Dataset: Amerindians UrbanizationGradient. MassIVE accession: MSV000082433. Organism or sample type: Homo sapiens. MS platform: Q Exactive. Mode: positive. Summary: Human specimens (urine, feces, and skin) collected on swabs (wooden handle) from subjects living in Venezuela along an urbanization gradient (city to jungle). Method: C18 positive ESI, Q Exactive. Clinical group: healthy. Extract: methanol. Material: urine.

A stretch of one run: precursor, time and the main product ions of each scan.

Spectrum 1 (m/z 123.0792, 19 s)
82.053 [999] 105.034 [110] 79.055 [106] 95.049 [100]

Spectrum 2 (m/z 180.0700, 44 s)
105.034 [999] 135.055 [79] 106.037 [36] 124.039 [34]

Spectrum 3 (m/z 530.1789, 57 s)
188.071 [999] 205.098 [294] 146.060 [173] 178.050 [88] 162.055 [62] 189.074 [44] 159.092 [30]

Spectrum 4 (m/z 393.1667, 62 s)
188.071 [999] 205.098 [299] 146.060 [170] 189.074 [63] 149.023 [30]

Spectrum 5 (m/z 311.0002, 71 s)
287.985 [999] 224.023 [943] 305.995 [362] 180.012 [206] 242.034 [203] 178.018 [188] 196.028 [187] 206.012 [181] 180.033 [178] 198.044 [172] 134.060 [148] 208.028 [82] 269.975 [72] 162.022 [68] 130.050 [56] 136.076 [49] 311.002 [47] 56.965 [45] 132.045 [45] 122.060 [43] 288.987 [39] 206.028 [36] 222.023 [34] 178.032 [34] 182.082 [34] 225.026 [33] 84.045 [30]

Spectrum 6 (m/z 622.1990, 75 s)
188.071 [999] 205.098 [543] 146.060 [106] 189.074 [42] 249.102 [31]

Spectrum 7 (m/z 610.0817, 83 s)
397.071 [999] 254.034 [905] 236.023 [585] 210.044 [579] 415.082 [380] 327.102 [230] 192.033 [190] 228.055 [107] 351.066 [99] 398.075 [68] 105.034 [62] 353.081 [57] 272.044 [55] 369.076 [47] 345.112 [44] 218.012 [37] 255.036 [37]

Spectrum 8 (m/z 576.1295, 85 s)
254.034 [999] 210.044 [948] 397.071 [806] 236.023 [659] 192.033 [331] 327.102 [315] 415.082 [294] 228.055 [168] 353.081 [77] 398.074 [72] 218.012 [48] 345.113 [45] 272.044 [43] 255.037 [42] 211.047 [30]

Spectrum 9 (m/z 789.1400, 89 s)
397.071 [999] 254.034 [549] 415.082 [408] 236.023 [366] 210.044 [239] 327.101 [160] 398.074 [88] 192.033 [75] 351.066 [65] 228.055 [60] 353.082 [43] 272.045 [39] 369.078 [36]

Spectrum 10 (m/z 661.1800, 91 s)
259.075 [999] 277.086 [673] 482.124 [352] 206.049 [133] 438.134 [110] 260.059 [92] 321.076 [85] 160.028 [79] 116.002 [75] 192.033 [67] 134.013 [56] 97.991 [51] 142.018 [49] 224.060 [47] 218.049 [39] 188.038 [35] 260.080 [32]

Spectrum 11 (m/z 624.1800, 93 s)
184.037 [999] 287.100 [642] 360.070 [182] 270.074 [58] 185.041 [43] 288.103 [41]

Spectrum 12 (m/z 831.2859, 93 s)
259.075 [999] 277.086 [712] 567.177 [290] 344.129 [179] 160.028 [82] 206.049 [75] 479.197 [66] 192.033 [64] 523.187 [58] 142.018 [53] 260.059 [45] 395.128 [42] 260.080 [35] 227.070 [34] 116.002 [33] 568.180 [33]

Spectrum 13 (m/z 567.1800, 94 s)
259.075 [999] 277.086 [741] 303.074 [389] 344.129 [190] 206.049 [108] 160.028 [108] 567.178 [92] 192.033 [88] 142.018 [79] 116.002 [64] 479.197 [62] 260.059 [60] 134.013 [51] 227.070 [42] 218.049 [41] 224.060 [41] 130.050 [40] 260.080 [38] 97.991 [35] 523.188 [34] 395.128 [34]

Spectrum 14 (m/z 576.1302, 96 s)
254.034 [999] 210.044 [939] 397.071 [833] 236.023 [580] 415.082 [324] 192.033 [308] 327.102 [305] 130.050 [191] 228.055 [173] 353.081 [84] 398.074 [77] 272.044 [71] 265.118 [57] 255.037 [49] 345.112 [47] 218.012 [46] 211.047 [34] 129.066 [32]

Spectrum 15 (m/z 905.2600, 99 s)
259.076 [999] 277.086 [699] 420.124 [345] 640.147 [180] 260.081 [158] 464.114 [147] 236.023 [140] 421.126 [122] 278.090 [121] 641.150 [110] 303.065 [97] 321.076 [87] 306.028 [82] 160.029 [79] 192.033 [70] 403.097 [68] 465.115 [64] 142.018 [57] 206.049 [57] 162.056 [43] 260.058 [40] 254.034 [39] 339.087 [32] 264.018 [31] 334.025 [31] 482.124 [31] 278.033 [30]

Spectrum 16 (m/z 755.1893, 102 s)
259.075 [999] 277.086 [665] 567.177 [168] 344.129 [142] 321.076 [112] 206.049 [96] 491.080 [65] 260.059 [63] 160.028 [60] 479.197 [56] 192.033 [56] 162.055 [42] 142.018 [42] 523.187 [40] 260.080 [38] 116.002 [37] 339.087 [35] 134.013 [32] 278.094 [31]

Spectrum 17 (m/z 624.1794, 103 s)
184.037 [999] 287.100 [645] 360.070 [175] 270.074 [61] 185.041 [41] 288.104 [35] 123.053 [30]

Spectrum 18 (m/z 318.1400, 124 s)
94.032 [999] 77.006 [908] 85.029 [225] 175.097 [63] 161.096 [52] 60.081 [48] 119.086 [38] 157.086 [35] 97.101 [35] 147.080 [33] 241.144 [31] 318.138 [31]

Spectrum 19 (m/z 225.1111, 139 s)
225.110 [999] 161.096 [665] 179.107 [519] 119.086 [420] 207.102 [354] 189.091 [348] 147.081 [297] 133.101 [289] 165.091 [234] 167.071 [156] 91.054 [154] 105.070 [153] 179.071 [143] 137.096 [138] 93.070 [126] 109.065 [124] 111.044 [113] 121.101 [112] 95.049 [102] 79.055 [101] 143.086 [98] 107.086 [90] 107.049 [85] 81.070 [83] 95.086 [82] 67.055 [71] 99.044 [70] 123.080 [67]

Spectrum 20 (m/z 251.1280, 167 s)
251.126 [999] 137.060 [979] 233.118 [756] 205.123 [534] 191.107 [478] 215.107 [407] 145.101 [384] 233.154 [372] 187.112 [368] 151.039 [356] 81.070 [278] 133.102 [272] 109.101 [263] 107.086 [239] 187.149 [201] 131.086 [193] 173.096 [186] 93.070 [182] 209.117 [182] 151.112 [178] 189.092 [169] 159.117 [168] 169.101 [153] 149.060 [150] 105.070 [148] 193.086 [141] 95.086 [127] 91.054 [118]

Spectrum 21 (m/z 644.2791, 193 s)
176.071 [999] 180.102 [505] 168.102 [146] 293.186 [136] 352.103 [114] 305.185 [56] 177.074 [36]

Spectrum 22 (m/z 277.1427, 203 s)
277.142 [999] 259.133 [596] 231.138 [440] 241.123 [326] 135.117 [324] 93.070 [292] 81.070 [290] 95.086 [272] 217.123 [238] 213.128 [221] 121.101 [218] 107.086 [214] 203.143 [210] 67.055 [201] 119.086 [199] 133.101 [182] 159.117 [173] 185.133 [164] 175.076 [163] 147.081 [159] 163.076 [159] 171.117 [158] 149.096 [155] 109.101 [148] 79.055 [147] 161.133 [147] 199.112 [146] 131.086 [141]

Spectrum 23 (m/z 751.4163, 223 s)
180.102 [999] 168.102 [131] 447.236 [113] 293.186 [74] 305.186 [54] 181.097 [41]

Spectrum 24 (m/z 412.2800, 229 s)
199.148 [999] 76.040 [844] 161.133 [751] 412.284 [717] 81.070 [701] 337.253 [668] 159.117 [588] 237.146 [569] 319.242 [508] 213.164 [473] 158.082 [463] 121.101 [368] 133.101 [364] 95.086 [362] 105.070 [356] 93.070 [340] 145.101 [337] 209.133 [333] 147.117 [325] 107.086 [325] 173.133 [320] 119.086 [291] 185.133 [283] 131.086 [266] 109.101 [258] 157.101 [253] 85.065 [240] 227.144 [213]

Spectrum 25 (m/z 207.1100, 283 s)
84.960 [999] 143.997 [414] 207.111 [314] 102.970 [229] 131.049 [204] 125.986 [155] 120.981 [99] 147.081 [69] 161.096 [54] 132.053 [49] 162.008 [46] 189.091 [41] 91.054 [39]

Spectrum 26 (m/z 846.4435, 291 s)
119.086 [999] 135.081 [301] 415.212 [130] 281.138 [47] 107.086 [44] 69.034 [38] 120.089 [36] 129.055 [34]

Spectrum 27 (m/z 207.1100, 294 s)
84.960 [999] 143.997 [434] 207.111 [372] 131.049 [290] 102.970 [241] 125.986 [147] 120.981 [104] 161.096 [91] 147.081 [91] 132.053 [56] 189.091 [54] 91.054 [52] 162.008 [49] 167.013 [38] 103.054 [31] 115.964 [31] 119.086 [30]

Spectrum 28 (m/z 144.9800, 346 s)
121.966 [999] 62.930 [173] 103.956 [102] 144.982 [59]

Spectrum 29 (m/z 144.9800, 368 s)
121.966 [999] 62.930 [189] 103.956 [123] 144.982 [59]

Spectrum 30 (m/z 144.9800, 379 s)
121.966 [999] 62.930 [176] 103.956 [112] 144.982 [58]

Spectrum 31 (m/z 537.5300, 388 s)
282.279 [999] 281.295 [287] 299.305 [253] 283.282 [87] 537.536 [67] 64.978 [31]

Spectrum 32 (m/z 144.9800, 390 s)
121.966 [999] 62.930 [182] 103.956 [116] 144.982 [55]

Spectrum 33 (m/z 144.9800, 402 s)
121.966 [999] 62.930 [168] 103.956 [110] 144.982 [65]

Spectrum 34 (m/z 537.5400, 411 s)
282.279 [999] 281.295 [317] 299.305 [230] 283.284 [73] 537.535 [67]

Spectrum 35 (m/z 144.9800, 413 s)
121.966 [999] 62.930 [171] 103.956 [114] 144.982 [65]

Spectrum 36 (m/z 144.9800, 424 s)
121.966 [999] 62.930 [170] 103.956 [105] 144.982 [62]

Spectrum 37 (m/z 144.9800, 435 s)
121.966 [999] 62.930 [171] 103.956 [107] 144.982 [61]

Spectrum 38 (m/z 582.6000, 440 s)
282.279 [999] 281.295 [420] 299.306 [294] 537.534 [169] 283.283 [36] 90.977 [32]

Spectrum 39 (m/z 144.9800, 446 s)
121.966 [999] 62.930 [165] 103.956 [112] 144.982 [63]

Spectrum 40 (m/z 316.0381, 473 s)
231.022 [999] 208.006 [723] 105.034 [693] 209.985 [366] 227.996 [222] 221.985 [209] 150.984 [107] 238.988 [85] 101.964 [84] 226.017 [81] 239.995 [65] 134.060 [61] 252.895 [59] 191.974 [56] 232.026 [55] 134.989 [46] 182.974 [39] 196.005 [38] 270.905 [35] 256.999 [34] 84.960 [34] 166.979 [33] 209.009 [33] 248.901 [31]

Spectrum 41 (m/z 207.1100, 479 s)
84.960 [999] 143.997 [424] 207.111 [256] 102.970 [225] 131.049 [221] 125.986 [153] 120.981 [114] 115.964 [85] 131.975 [82] 122.969 [76] 147.081 [68] 161.097 [54] 162.008 [49] 132.053 [45] 189.091 [40] 113.964 [37] 91.055 [33]

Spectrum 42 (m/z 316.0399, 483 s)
231.022 [999] 208.006 [694] 105.034 [604] 209.985 [316] 221.985 [213] 227.995 [146] 249.009 [99] 150.985 [77] 238.988 [67] 101.964 [67] 226.017 [65] 232.025 [65] 134.060 [63] 239.996 [62] 187.112 [55] 134.989 [54] 191.975 [54] 270.905 [30]

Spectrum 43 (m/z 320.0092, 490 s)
105.034 [999] 251.996 [314] 233.986 [236] 234.993 [211] 206.998 [148] 279.990 [140] 274.852 [102] 189.995 [61] 199.976 [54] 254.845 [51] 256.843 [50] 208.005 [49] 106.065 [49] 205.991 [48] 217.122 [48] 165.972 [32] 146.961 [31] 235.014 [30]
